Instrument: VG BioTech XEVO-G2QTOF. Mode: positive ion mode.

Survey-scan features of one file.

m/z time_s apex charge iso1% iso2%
128.950 128 3.2e2 - - -
113.060 128 3.2e2 - - -
361.145 128 2.1e2 - - -
334.150 128 2.0e2 - - -
292.053 128 2.0e2 - - -
125.060 128 1.5e2 - - -
228.086 128 1.4e2 - - -
361.124 128 1.3e2 - - -
173.075 128 4.2e2 - - -
331.078 128 3.7e2 - - -
153.055 128 3.1e2 - - -
338.176 128 2.7e2 - - -
180.103 128 2.2e2 - - -
476.121 128 2.1e2 - - -
169.050 128 1.9e2 - - -
302.068 128 1.7e2 - - -
538.120 128 1.2e2 - - -
195.066 129 2.7e2 - - -
411.077 129 2.5e2 - - -
152.071 129 2.3e2 - - -
168.065 129 2.1e2 - - -
115.075 129 1.4e2 - - -
322.091 129 1.3e2 - - -
411.061 130 3.8e2 - - -
450.232 130 3.0e2 - - -
131.070 130 2.6e2 - - -
458.172 130 2.5e2 - - -
149.025 132 1.2e2 - - -
658.149 132 3.2e2 - - -
259.129 132 3.1e2 - - -
157.049 132 2.9e2 - - -
156.065 132 2.5e2 - - -
331.083 132 2.4e2 - - -
147.065 132 2.4e2 - - -
154.086 132 1.8e2 - - -
692.165 132 1.6e2 - - -
247.128 133 6.4e2 - - -
353.087 133 3.2e2 - - -
373.116 133 2.2e2 - - -
141.055 133 2.1e2 - - -
153.058 133 1.4e2 - - -
171.992 133 1.4e2 - - -
202.953 133 1.4e2 - - -
316.141 133 4.1e2 - - -
138.054 133 3.1e2 - - -
122.093 133 2.3e2 - - -
318.111 133 1.4e2 - - -
171.065 134 2.8e2 - - -
372.155 134 1.7e2 - - -
381.159 134 1.6e2 - - -
199.101 134 1.5e2 - - -
84.043 134 1.3e2 - - -
122.100 134 1.2e2 - - -
315.126 134 2.9e2 - - -
182.077 134 1.7e2 - - -
193.100 134 1.6e2 - - -
145.049 135 3.4e2 - - -
337.096 135 2.9e2 - - -
163.074 135 2.8e2 - - -
382.030 135 2.6e2 - - -
191.069 135 2.2e2 - - -
179.067 135 1.5e2 - - -
330.121 135 1.4e2 - - -
371.095 135 1.2e2 - - -
147.043 135 4.0e2 - - -
291.084 135 2.9e2 - - -
527.163 135 2.9e2 - - -
139.073 135 2.5e2 - - -
340.103 135 1.7e2 - - -
135.044 136 6.3e2 - - -
138.091 136 5.8e2 - - -
250.195 136 4.6e2 - - -
530.192 136 3.6e2 - - -
289.081 136 3.3e2 - - -
200.094 136 2.4e2 - - -
181.045 136 1.7e2 - - -
199.059 136 1.3e2 - - -
121.064 137 6.7e2 - - -
127.075 137 4.1e2 - - -
195.113 137 3.0e2 - - -
362.137 137 2.9e2 - - -
131.048 137 2.6e2 - - -
362.151 137 2.5e2 - - -
514.222 137 2.2e2 - - -
186.955 137 2.2e2 - - -
213.080 137 1.3e2 - - -
181.072 138 3.6e2 - - -
343.133 138 3.5e2 - - -
145.053 138 1.6e2 - - -
422.193 138 4.5e2 - - -
422.211 138 3.4e2 - - -
416.093 138 2.5e2 - - -
181.051 138 2.5e2 - - -
193.083 138 2.2e2 - - -
211.567 138 1.9e2 - - -
196.068 138 1.5e2 - - -
145.089 138 1.4e2 - - -
182.062 138 1.3e2 - - -
416.111 141 6.6e2 - - -
376.136 141 5.9e2 - - -
